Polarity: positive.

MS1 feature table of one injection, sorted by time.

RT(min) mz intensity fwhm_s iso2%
18.20 247.870 2.1e1 5 -
18.20 242.891 1.1e1 5 -
18.20 102.093 9.1e0 7 -
18.20 301.889 7.1e0 4 -
18.20 100.019 6.1e0 5 -
18.21 293.851 1.0e1 5 -
18.21 176.981 8.1e0 4 -
18.21 108.964 8.1e0 10 -
18.22 318.795 3.1e1 3 -
18.22 185.991 3.0e1 9 -
18.23 305.905 2.6e1 3 -
18.23 241.893 2.1e1 4 -
18.23 117.934 1.5e1 4 -
18.23 137.965 6.1e0 3 -
18.24 183.992 1.0e1 4 -
18.24 146.943 1.0e1 5 -
18.24 410.787 7.8e0 5 -
18.24 302.893 7.3e0 5 -
18.25 112.960 1.9e1 5 -
18.25 140.990 1.0e1 4 -
18.26 117.961 1.4e1 4 -
18.26 101.967 1.1e1 6 -
18.27 218.865 7.1e0 4 -
18.27 155.968 5.1e0 4 -
18.28 263.869 3.5e1 5 -
18.28 111.970 2.8e1 6 -
18.28 163.945 1.1e1 10 -
18.28 165.449 8.1e0 4 -
18.28 147.958 6.6e0 6 -
18.29 131.934 1.3e1 5 -
18.30 107.957 7.1e0 5 -
18.31 156.966 1.3e1 3 -
18.32 193.925 1.5e1 10 -
18.32 131.979 9.8e0 3 -
18.32 294.871 6.1e0 5 -
18.32 146.985 5.1e0 6 -
18.33 186.964 4.3e1 6 -
18.33 263.875 2.7e1 6 -
18.33 480.737 9.1e0 4 -
18.33 151.956 7.1e0 5 -
18.36 185.988 2.3e1 3 -
18.36 102.094 1.8e1 2 -
18.36 184.996 1.0e1 4 -
18.37 111.022 1.3e1 3 -
18.38 118.946 2.2e1 9 -
18.38 318.782 6.1e0 7 -
18.39 107.950 7.1e0 7 -
18.41 160.984 2.0e1 5 -
18.42 143.963 4.4e1 40 -
18.43 453.803 1.0e1 4 -
18.43 137.968 9.1e0 6 -
18.43 195.924 6.1e0 3 -
18.44 338.847 7.1e0 5 -
18.44 105.955 6.1e0 3 -
18.45 247.877 8.1e0 6 -
18.45 107.959 6.1e0 5 -
18.46 145.939 3.6e1 3 -
18.47 246.865 4.2e1 6 -
18.47 129.956 6.4e0 4 -
18.48 186.957 3.4e1 4 -
18.48 112.958 1.2e1 14 -
18.49 107.956 1.1e1 3 -
18.49 111.025 9.1e0 2 -
18.49 153.948 7.1e0 8 -
18.49 156.973 8.1e0 3 -
18.50 408.786 2.9e1 4 -
18.51 118.943 3.5e1 7 -
18.51 108.967 6.3e0 7 -
18.52 117.938 2.7e1 22 -
18.52 101.966 6.1e0 5 -
18.53 186.963 2.6e1 6 -
18.54 102.012 5.1e0 3 -
18.56 193.926 1.4e1 3 -
18.56 305.918 6.1e0 7 -
18.57 155.005 2.7e1 12 -
18.58 130.971 4.1e1 18 -
18.59 453.786 1.0e1 6 -
18.59 126.978 8.1e0 6 -
18.60 153.950 6.1e0 3 -
18.60 258.892 3.9e1 5 -
18.60 246.870 2.8e1 4 -
18.60 115.971 1.3e1 3 -
18.63 144.957 8.5e0 6 -
18.63 101.966 5.1e0 6 -
18.65 100.932 1.1e1 8 -
18.66 135.948 2.5e1 12 -
18.66 131.937 1.0e1 2 -
18.66 112.964 8.1e0 7 -
18.67 159.971 2.9e1 8 -
18.67 114.966 2.0e1 5 -
18.67 125.964 5.1e0 3 -
18.68 140.961 1.1e1 6 -
18.68 414.757 6.5e0 4 -
18.69 160.989 1.1e1 6 -
18.69 305.912 9.1e0 4 -
18.69 453.781 9.1e0 5 -
18.69 154.960 8.1e0 5 -
18.69 140.965 7.1e0 6 -
18.70 146.943 1.6e1 5 -
18.70 107.953 1.1e1 10 -
18.71 128.953 3.3e1 7 -
18.71 114.972 1.6e1 6 -
18.71 363.787 1.1e1 7 -
18.71 258.889 2.7e1 3 -
18.71 102.094 1.2e1 10 -
18.72 186.962 2.3e1 4 -
18.72 512.838 6.7e0 4 -
18.73 235.879 7.4e0 5 -
18.76 111.029 5.1e0 4 -
18.76 114.073 5.1e0 4 -
18.76 126.969 1.1e1 8 -
18.77 128.036 5.1e0 2 -
18.78 185.988 1.2e1 5 -
18.78 263.872 1.2e1 7 -
18.79 117.935 2.0e1 8 -
18.79 101.963 8.1e0 5 -
18.80 130.968 2.9e1 5 -
18.80 128.958 2.6e1 2 -
18.80 159.971 2.6e1 5 -
18.80 125.970 5.1e0 8 -
18.82 241.888 1.3e1 5 -
18.82 154.969 9.8e0 5 -
18.82 107.001 5.9e0 4 -
18.82 100.936 1.5e1 11 -
18.82 195.913 8.1e0 4 -
18.82 137.971 5.1e0 6 -
18.83 163.947 1.3e1 4 -
18.83 111.972 1.1e1 5 -
18.83 201.009 1.1e1 4 -
18.83 144.957 6.1e0 10 -
18.84 408.800 1.3e1 3 -
18.85 102.093 1.7e1 8 -
18.85 107.954 1.4e1 11 -
18.87 106.996 5.1e0 3 -
18.88 142.966 2.9e1 12 -
18.88 155.003 2.6e1 4 -
18.91 130.969 2.3e1 7 -
18.91 157.976 6.1e0 4 -
18.93 118.945 4.2e1 18 -
18.93 107.072 5.1e0 4 -
18.95 128.956 3.2e1 7 -
18.96 408.798 1.1e1 4 -
18.96 115.966 8.1e0 5 -
18.96 133.938 7.1e0 4 -
18.97 159.972 1.4e1 4 -
18.98 139.963 2.0e1 5 -
18.98 246.869 1.5e1 4 -
18.98 112.958 6.1e0 13 -
18.99 130.973 2.1e1 8 -
18.99 235.881 9.1e0 4 -
19.00 116.948 5.1e0 3 -
19.01 171.152 5.1e0 6 -
19.02 135.949 3.4e1 26 -
19.02 140.966 9.1e0 7 -
19.03 146.945 1.6e1 10 -
19.03 102.090 1.4e1 7 -
19.03 137.968 5.1e0 4 -
19.04 143.965 2.9e1 6 -
19.04 246.876 1.8e1 3 -
19.05 117.939 3.3e1 26 -
19.05 128.954 2.5e1 16 -
19.05 163.947 2.0e1 2 -
19.05 156.973 5.2e0 4 -
19.06 100.929 1.5e1 5 -
19.07 263.873 1.1e1 6 -
19.09 142.963 2.4e1 8 -
19.09 111.974 6.1e0 6 -
19.09 186.961 2.0e1 4 -
19.10 145.935 3.2e1 10 -
19.11 144.959 9.1e0 9 -
19.11 101.968 8.1e0 4 -
19.11 125.964 6.1e0 5 -
19.13 143.960 2.8e1 4 -
19.13 155.006 2.5e1 9 -
19.13 114.966 1.0e1 4 -
19.15 145.940 3.6e1 3 -
19.15 118.945 4.1e1 18 -
19.15 100.939 1.0e1 6 -
19.16 163.941 8.1e0 7 -
19.17 111.971 5.1e0 8 -
19.18 153.952 5.1e0 4 -
19.20 160.996 1.5e1 7 -
19.20 263.867 1.1e1 4 -
19.20 142.967 1.9e1 7 -
19.21 155.003 1.8e1 4 -
19.22 144.967 5.1e0 4 -
19.25 102.093 1.5e1 25 -
19.27 163.102 5.1e0 3 -
19.28 131.932 5.1e0 6 -
19.28 179.072 5.1e0 6 -
19.29 128.958 1.8e1 4 -
19.29 159.971 1.1e1 6 -
19.30 155.006 2.0e1 4 -
19.30 114.975 9.5e0 3 -
19.31 241.892 8.1e0 4 -
19.32 184.991 1.0e1 6 -
19.33 114.958 6.1e0 4 -
19.34 142.961 2.1e1 6 -
19.36 145.932 3.0e1 8 -
19.37 130.966 1.5e1 7 -
19.38 163.941 1.4e1 6 -
19.39 117.938 2.7e1 12 -
19.41 135.950 2.8e1 5 -
19.44 195.914 6.1e0 5 -
